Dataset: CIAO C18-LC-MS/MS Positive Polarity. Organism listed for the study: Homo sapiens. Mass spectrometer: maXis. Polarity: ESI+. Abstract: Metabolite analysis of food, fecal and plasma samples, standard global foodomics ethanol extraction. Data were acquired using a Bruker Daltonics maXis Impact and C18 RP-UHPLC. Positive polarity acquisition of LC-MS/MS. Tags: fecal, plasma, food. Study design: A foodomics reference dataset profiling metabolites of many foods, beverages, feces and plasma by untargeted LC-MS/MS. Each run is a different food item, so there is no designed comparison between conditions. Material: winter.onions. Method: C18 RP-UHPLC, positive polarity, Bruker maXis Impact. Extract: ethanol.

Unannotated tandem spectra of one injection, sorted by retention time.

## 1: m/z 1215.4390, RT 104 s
(166.0847 97)
(278.1051 69)
(295.1285 999)
(296.1329 222)
(317.1127 254)
(498.1601 119)
(627.1968 373)
(628.1989 219)
(665.1462 123)
(666.1481 62)

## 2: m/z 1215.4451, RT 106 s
(166.0860 247)
(295.1280 999)
(296.1310 175)
(317.1095 397)
(339.0955 99)
(498.1529 73)
(627.1948 378)
(628.2047 150)
(665.1461 224)
(959.2646 82)

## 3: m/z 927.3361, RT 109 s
(166.0864 140)
(232.0980 81)
(278.1049 135)
(295.1254 455)
(317.1103 455)
(339.0916 999)
(340.0979 201)
(631.1870 81)
(649.1914 114)
(681.1088 140)

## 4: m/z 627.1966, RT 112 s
(332.9487 27)
(333.0780 64)
(351.0886 116)
(477.9902 27)
(541.0077 33)
(542.0080 127)
(622.0319 33)
(623.0306 81)
(624.0329 999)
(625.0305 130)

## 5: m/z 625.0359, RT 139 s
(393.9712 25)
(455.9868 23)
(475.9946 28)
(477.9890 44)
(540.0065 118)
(558.0164 41)
(622.0287 999)
(623.0319 181)

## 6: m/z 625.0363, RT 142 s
(393.9706 24)
(455.9883 24)
(475.9931 25)
(477.9898 42)
(540.0057 118)
(558.0159 35)
(622.0286 999)
(623.0316 182)

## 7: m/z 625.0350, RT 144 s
(393.9709 25)
(455.9868 23)
(475.9934 27)
(477.9890 43)
(540.0058 116)
(558.0173 37)
(622.0287 999)
(623.0314 188)

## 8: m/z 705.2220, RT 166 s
(188.0714 151)
(243.0452 98)
(261.0542 203)
(279.0655 139)
(356.1243 103)
(372.0876 999)
(373.0930 189)
(390.0975 879)
(391.0993 224)
(644.0111 140)

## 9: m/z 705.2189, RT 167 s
(243.0438 109)
(261.0558 144)
(334.1420 116)
(372.0858 733)
(373.0849 171)
(390.0957 999)
(391.1012 138)
(576.1738 99)
(644.0121 108)
(705.2162 140)

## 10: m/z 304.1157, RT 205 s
(73.0111 367)
(93.0441 60)
(110.0713 999)
(123.0430 89)
(130.0485 62)
(154.0519 64)
(156.0778 417)
(157.0788 70)
(184.0922 140)
(231.0610 61)

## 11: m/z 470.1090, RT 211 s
(107.9933 619)
(112.0352 277)
(113.0415 855)
(130.0504 999)
(131.0516 195)
(145.0142 354)
(211.0205 473)
(248.0087 131)
(265.0301 189)
(268.0557 120)

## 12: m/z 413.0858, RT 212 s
(84.0453 238)
(107.9943 180)
(113.0413 694)
(130.0503 519)
(136.9710 373)
(145.0139 693)
(153.9986 999)
(174.0041 142)
(266.0153 176)
(283.0398 169)

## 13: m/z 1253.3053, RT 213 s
(145.0495 21)
(303.0504 641)
(304.0538 101)
(465.1032 999)
(466.1061 228)
(467.1086 48)
(627.1566 29)

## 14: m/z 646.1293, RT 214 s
(185.0436 65)
(303.0498 239)
(325.0332 148)
(340.9974 72)
(377.0185 104)
(395.0299 95)
(487.0853 999)
(488.0905 145)
(503.0494 174)
(521.0577 123)

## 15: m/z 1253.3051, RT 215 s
(145.0499 23)
(303.0498 570)
(304.0531 99)
(449.1088 30)
(465.1031 999)
(466.1061 209)
(467.1089 55)
(627.1550 28)
(633.1443 26)
(649.1375 41)

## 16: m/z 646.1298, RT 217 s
(185.0406 34)
(303.0473 42)
(324.0260 63)
(325.0295 119)
(377.0175 52)
(395.0276 37)
(487.0851 999)
(488.0899 204)
(622.0292 68)
(644.0096 31)

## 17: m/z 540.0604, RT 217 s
(156.0757 104)
(182.0929 999)
(183.0952 110)
(196.1063 223)
(197.1159 957)
(198.1204 155)
(229.1058 676)
(261.0609 457)
(262.0623 101)
(303.0452 73)

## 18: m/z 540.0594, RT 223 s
(110.0729 66)
(156.0754 114)
(182.0927 757)
(183.0961 116)
(196.1090 158)
(197.1156 999)
(198.1198 74)
(229.1054 702)
(230.1102 111)
(261.0594 323)

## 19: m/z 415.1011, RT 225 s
(99.0253 128)
(124.0775 102)
(130.0500 252)
(145.0319 999)
(157.0188 113)
(162.0582 402)
(170.0821 395)
(188.0346 98)
(249.0560 126)
(274.0686 129)

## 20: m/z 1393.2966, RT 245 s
(303.0504 418)
(304.0541 75)
(465.1030 999)
(466.1065 235)
(467.1097 48)

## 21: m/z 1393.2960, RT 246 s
(303.0507 421)
(304.0549 77)
(465.1031 999)
(466.1057 234)
(467.1075 42)

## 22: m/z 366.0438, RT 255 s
(110.0717 23)
(136.0876 109)
(182.0930 999)
(183.0961 78)
(196.1089 67)
(197.1151 260)
(198.1156 36)
(229.1057 213)
(230.1067 26)
(261.0623 27)

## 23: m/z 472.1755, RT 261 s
(162.0590 27)
(162.0900 195)
(164.1074 32)
(180.1002 33)
(208.0966 999)
(209.0992 110)
(240.1106 26)
(277.1223 25)
(369.1477 37)
(397.1450 35)

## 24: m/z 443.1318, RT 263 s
(97.0639 86)
(119.0500 63)
(195.0994 105)
(237.1113 81)
(238.1172 74)
(263.0659 129)
(283.1135 78)
(425.1186 999)
(426.1201 297)
(443.1295 717)

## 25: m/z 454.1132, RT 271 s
(104.9829 999)
(116.0528 290)
(147.0308 460)
(170.0816 514)
(179.0489 301)
(182.0914 581)
(197.1157 231)
(202.0528 411)
(219.0796 509)
(229.1047 209)

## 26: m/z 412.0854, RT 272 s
(110.0696 62)
(123.0430 60)
(153.0535 132)
(182.0927 999)
(183.0953 120)
(197.1153 549)
(198.1206 64)
(215.0520 66)
(229.1067 436)
(261.0601 88)

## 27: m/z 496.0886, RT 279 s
(185.0994 999)
(186.1006 108)
(193.0856 85)
(209.0770 77)
(226.1370 592)
(229.0898 183)
(266.1684 132)
(314.1378 129)
(379.0932 118)
(423.0773 81)

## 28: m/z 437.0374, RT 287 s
(111.9961 217)
(144.0648 76)
(173.0931 65)
(185.0060 999)
(187.0031 108)
(209.0766 102)
(237.0378 131)
(237.1103 79)
(273.0016 63)
(347.0222 75)

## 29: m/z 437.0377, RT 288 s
(111.9947 270)
(144.0646 221)
(182.9900 83)
(185.0072 999)
(186.0080 104)
(187.0025 67)
(203.0154 73)
(209.0743 81)
(237.0409 123)
(273.0032 117)

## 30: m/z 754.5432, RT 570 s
(123.0419 31)
(137.0568 33)
(181.0838 29)
(197.0772 28)
(209.0777 23)
(223.0942 43)
(237.1104 42)
(295.1510 22)
(397.1835 27)
(754.5446 999)

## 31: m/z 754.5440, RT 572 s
(123.0411 45)
(137.0570 33)
(193.0836 21)
(197.0787 26)
(209.0775 38)
(237.1107 27)
(311.1466 21)
(369.1899 22)
(381.1915 27)
(754.5446 999)

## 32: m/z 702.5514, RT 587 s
(123.0415 153)
(137.0562 103)
(181.0834 98)
(209.0786 105)
(282.2782 101)
(522.4883 999)
(523.4924 345)
(540.4965 221)
(541.5017 114)
(573.4841 104)

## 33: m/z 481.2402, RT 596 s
(123.0418 276)
(179.0675 150)
(193.0828 195)
(197.0809 126)
(224.1179 337)
(225.1254 201)
(237.1109 359)
(267.1219 127)
(277.1429 123)
(479.2798 999)

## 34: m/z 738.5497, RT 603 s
(123.0416 62)
(137.0556 68)
(197.0784 84)
(209.0780 46)
(237.1081 38)
(251.1259 39)
(253.1051 49)
(283.1129 38)
(385.1839 34)
(738.5491 999)

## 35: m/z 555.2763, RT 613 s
(123.0414 999)
(179.0680 318)
(181.0842 879)
(195.0991 370)
(197.0802 383)
(209.0792 512)
(223.0954 343)
(237.1105 599)
(251.1251 454)
(295.1165 321)

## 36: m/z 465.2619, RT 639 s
(123.0415 124)
(123.0812 114)
(193.0838 107)
(210.1021 316)
(211.1097 229)
(237.1095 199)
(254.1542 175)
(408.1929 224)
(422.2106 105)
(465.2630 999)

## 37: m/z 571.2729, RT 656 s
(123.0413 999)
(123.0789 418)
(181.0847 671)
(195.0975 492)
(197.0789 504)
(209.0764 433)
(267.1204 449)
(295.1539 618)
(311.1470 489)
(329.1561 514)

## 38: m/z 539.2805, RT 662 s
(123.0423 419)
(123.0816 204)
(193.0835 259)
(209.0793 313)
(237.1098 520)
(251.1254 233)
(282.2800 999)
(295.1144 203)
(295.1520 240)
(299.3062 253)

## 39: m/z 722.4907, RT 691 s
(439.2047 175)
(495.2668 877)
(496.2701 249)
(551.3289 999)
(552.3326 376)
(607.3923 884)
(608.3945 399)
(663.4525 659)
(664.4567 313)
(685.4363 735)

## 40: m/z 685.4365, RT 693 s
(123.0427 27)
(181.0836 14)
(197.0798 14)
(209.0791 18)
(237.1098 13)
(311.1464 14)
(381.1883 17)
(385.1818 15)
(397.1833 14)
(685.4360 999)

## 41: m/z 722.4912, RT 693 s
(439.2028 172)
(495.2658 878)
(496.2712 290)
(551.3295 999)
(552.3322 366)
(607.3920 915)
(608.3934 376)
(663.4543 604)
(664.4576 295)
(685.4373 686)

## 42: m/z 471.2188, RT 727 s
(123.0417 999)
(123.0801 283)
(163.0736 214)
(181.0838 276)
(193.0817 250)
(197.0794 337)
(207.0987 282)
(209.0792 508)
(223.0928 354)
(267.1228 233)

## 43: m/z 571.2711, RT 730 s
(123.0412 999)
(137.0580 441)
(181.0832 627)
(193.0829 465)
(197.0780 453)
(209.0791 470)
(237.1099 583)
(267.1183 381)
(311.1450 443)
(329.1572 431)

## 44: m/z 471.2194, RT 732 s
(123.0413 999)
(137.0577 436)
(181.0825 418)
(193.0818 274)
(197.0786 296)
(209.0785 831)
(223.0931 365)
(267.1218 488)
(281.1347 226)
(311.1483 233)

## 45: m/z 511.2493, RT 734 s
(123.0415 771)
(137.0572 460)
(181.0843 653)
(193.0842 444)
(209.0785 999)
(223.0940 503)
(237.1100 603)
(251.1234 427)
(267.1223 635)
(511.2540 407)

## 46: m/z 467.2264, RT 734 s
(123.0413 999)
(179.0681 360)
(193.0830 454)
(195.0991 367)
(209.0788 447)
(223.0942 387)
(235.1318 360)
(237.1090 742)
(251.1264 364)
(465.2501 541)

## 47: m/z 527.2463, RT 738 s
(123.0417 999)
(137.0577 590)
(181.0839 339)
(193.0838 359)
(197.0784 487)
(209.0796 675)
(223.0929 356)
(237.1089 455)
(267.1202 411)
(283.1158 427)

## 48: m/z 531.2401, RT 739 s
(123.0413 999)
(137.0569 591)
(181.0841 549)
(197.0784 707)
(209.0791 519)
(237.1090 575)
(255.1211 331)
(267.1202 359)
(271.1138 315)
(283.1150 417)

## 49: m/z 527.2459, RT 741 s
(123.0418 999)
(137.0570 290)
(179.0690 266)
(181.0831 421)
(193.0843 355)
(197.0796 350)
(209.0790 596)
(223.0931 329)
(237.1092 413)
(267.1217 500)

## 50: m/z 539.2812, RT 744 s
(123.0414 718)
(181.0841 428)
(209.0796 520)
(235.1285 425)
(237.1098 999)
(251.1258 364)
(279.1215 359)
(282.2797 596)
(295.1144 362)
(295.1497 450)

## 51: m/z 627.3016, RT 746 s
(123.0416 999)
(137.0575 576)
(181.0840 487)
(193.0822 411)
(197.0784 599)
(209.0781 638)
(237.1099 732)
(311.1483 425)
(323.1448 907)
(329.1586 563)

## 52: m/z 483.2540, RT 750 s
(123.0420 999)
(137.0572 446)
(179.0681 584)
(181.0833 691)
(193.0831 583)
(197.0780 539)
(209.0786 743)
(223.0937 503)
(237.1104 959)
(267.1214 545)

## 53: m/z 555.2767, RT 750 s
(123.0415 999)
(137.0569 723)
(181.0826 414)
(197.0780 588)
(209.0789 496)
(237.1098 804)
(251.1273 430)
(295.1153 464)
(295.1508 515)
(555.2766 412)

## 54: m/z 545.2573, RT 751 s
(123.0422 999)
(181.0833 444)
(195.0989 390)
(197.0782 787)
(209.0789 628)
(211.0949 307)
(223.0947 362)
(237.1107 320)
(283.1151 541)
(543.4338 361)

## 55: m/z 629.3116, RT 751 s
(123.0420 999)
(137.0573 634)
(195.0994 432)
(197.0785 445)
(209.0794 810)
(237.1116 472)
(295.1512 465)
(323.1461 550)
(325.1613 492)
(329.1581 834)

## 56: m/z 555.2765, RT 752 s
(123.0413 999)
(179.0667 474)
(193.0830 367)
(195.0998 471)
(197.0780 466)
(209.0776 422)
(223.0950 378)
(237.1080 539)
(281.1358 355)
(311.1457 470)

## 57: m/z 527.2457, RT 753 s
(123.0414 999)
(137.0570 400)
(181.0844 380)
(193.0832 440)
(195.1013 339)
(197.0787 544)
(209.0786 874)
(223.0933 473)
(237.1094 669)
(267.1198 632)

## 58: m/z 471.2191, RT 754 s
(123.0415 999)
(137.0584 255)
(181.0847 407)
(193.0840 370)
(197.0780 437)
(207.1003 286)
(209.0790 891)
(223.0932 378)
(237.1095 319)
(267.1187 310)

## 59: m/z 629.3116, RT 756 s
(123.0417 999)
(137.0575 708)
(179.0674 424)
(181.0836 569)
(195.0992 441)
(197.0783 529)
(209.0782 496)
(237.1093 489)
(323.1459 549)
(329.1553 796)

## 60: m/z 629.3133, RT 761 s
(123.0418 999)
(137.0581 660)
(181.0847 666)
(193.0827 523)
(197.0786 815)
(209.0780 892)
(237.1095 772)
(323.1456 561)
(329.1565 853)
(341.1579 578)

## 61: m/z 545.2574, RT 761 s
(123.0416 999)
(137.0567 470)
(181.0848 249)
(193.0835 341)
(197.0781 631)
(207.0983 267)
(209.0782 663)
(223.0948 266)
(237.1089 251)
(283.1142 403)

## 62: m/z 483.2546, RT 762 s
(123.0414 999)
(179.0677 424)
(181.0835 304)
(209.0793 629)
(223.0947 276)
(235.1297 319)
(237.1095 706)
(251.1242 265)
(295.1520 245)
(483.2522 225)

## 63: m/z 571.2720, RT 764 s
(123.0420 999)
(137.0576 556)
(181.0825 398)
(195.0998 478)
(197.0787 630)
(209.0777 450)
(237.1099 706)
(295.1511 349)
(323.1479 335)
(329.1585 313)

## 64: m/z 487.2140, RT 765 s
(123.0422 671)
(137.0581 583)
(181.0829 493)
(193.0830 460)
(195.1004 334)
(197.0771 688)
(209.0779 999)
(223.0954 567)
(255.1191 306)
(283.1168 365)

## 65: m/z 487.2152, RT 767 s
(123.0418 858)
(137.0582 313)
(181.0827 440)
(193.0861 302)
(195.0992 307)
(197.0798 507)
(209.0778 999)
(223.0932 387)
(237.1103 320)
(267.1189 329)

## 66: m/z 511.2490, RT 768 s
(123.0414 999)
(137.0569 395)
(179.0669 449)
(181.0835 422)
(193.0832 435)
(209.0778 747)
(223.0938 441)
(237.1101 581)
(267.1198 434)
(511.2537 328)

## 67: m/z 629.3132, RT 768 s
(123.0410 946)
(181.0843 737)
(195.1005 649)
(197.0783 722)
(209.0788 699)
(223.0939 639)
(237.1089 632)
(311.1465 681)
(323.1461 721)
(329.1569 999)

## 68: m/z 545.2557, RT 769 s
(123.0419 902)
(181.0818 501)
(193.0828 434)
(197.0798 439)
(209.0800 999)
(223.0933 411)
(237.1097 433)
(255.1208 465)
(267.1194 434)
(283.1158 506)

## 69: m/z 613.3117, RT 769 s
(123.0418 999)
(137.0571 816)
(181.0825 497)
(197.0801 469)
(209.0790 579)
(237.1096 833)
(311.1472 704)
(323.1464 489)
(329.1575 407)
(341.1580 424)

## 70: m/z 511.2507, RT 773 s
(123.0419 999)
(137.0568 298)
(179.0684 493)
(181.0830 512)
(193.0830 416)
(197.0782 377)
(209.0802 678)
(237.1108 656)
(251.1246 309)
(267.1209 437)

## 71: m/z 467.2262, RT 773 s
(123.0421 999)
(163.0712 342)
(179.0675 426)
(181.0860 336)
(193.0842 519)
(209.0794 463)
(223.0946 599)
(237.1104 770)
(293.1341 383)
(465.2414 557)

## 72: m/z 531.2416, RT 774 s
(123.0419 999)
(137.0574 386)
(197.0790 588)
(209.0784 465)
(211.0928 249)
(237.1085 224)
(255.1205 321)
(267.1213 278)
(529.4159 284)
(529.4590 264)

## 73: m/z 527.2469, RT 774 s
(123.0418 999)
(137.0564 840)
(179.0686 601)
(181.0832 439)
(197.0788 568)
(209.0785 842)
(223.0944 516)
(237.1103 540)
(267.1208 558)
(283.1154 461)

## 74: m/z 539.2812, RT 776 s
(123.0423 999)
(181.0831 635)
(193.0836 578)
(197.0789 460)
(209.0797 484)
(223.0947 466)
(237.1103 971)
(251.1238 486)
(279.1181 486)
(295.1512 656)

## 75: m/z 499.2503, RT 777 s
(123.0416 999)
(137.0572 399)
(181.0836 443)
(193.0846 413)
(195.0992 471)
(197.0793 467)
(209.0788 468)
(223.0967 411)
(237.1102 829)
(295.1550 376)

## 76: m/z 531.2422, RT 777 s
(123.0409 999)
(137.0575 420)
(181.0833 504)
(195.0988 305)
(197.0800 799)
(209.0781 364)
(211.0944 370)
(237.1091 315)
(267.1184 432)
(529.4562 365)

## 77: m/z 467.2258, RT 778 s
(123.0425 913)
(137.0577 387)
(179.0681 576)
(193.0832 420)
(209.0783 773)
(223.0941 617)
(237.1105 999)
(267.1205 459)
(279.1216 434)
(465.2369 591)

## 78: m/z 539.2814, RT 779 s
(123.0419 918)
(179.0673 494)
(181.0830 807)
(209.0790 748)
(223.0954 633)
(237.1098 999)
(251.1248 649)
(295.1161 532)
(295.1517 669)
(537.2658 539)

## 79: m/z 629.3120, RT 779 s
(123.0411 999)
(137.0569 564)
(181.0829 636)
(197.0778 593)
(209.0782 472)
(237.1101 426)
(311.1452 365)
(323.1479 438)
(327.1404 387)
(329.1573 463)

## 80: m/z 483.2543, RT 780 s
(123.0415 999)
(179.0681 538)
(181.0847 545)
(197.0782 422)
(209.0783 593)
(223.0934 524)
(235.1328 449)
(237.1096 961)
(295.1511 478)
(481.2460 402)
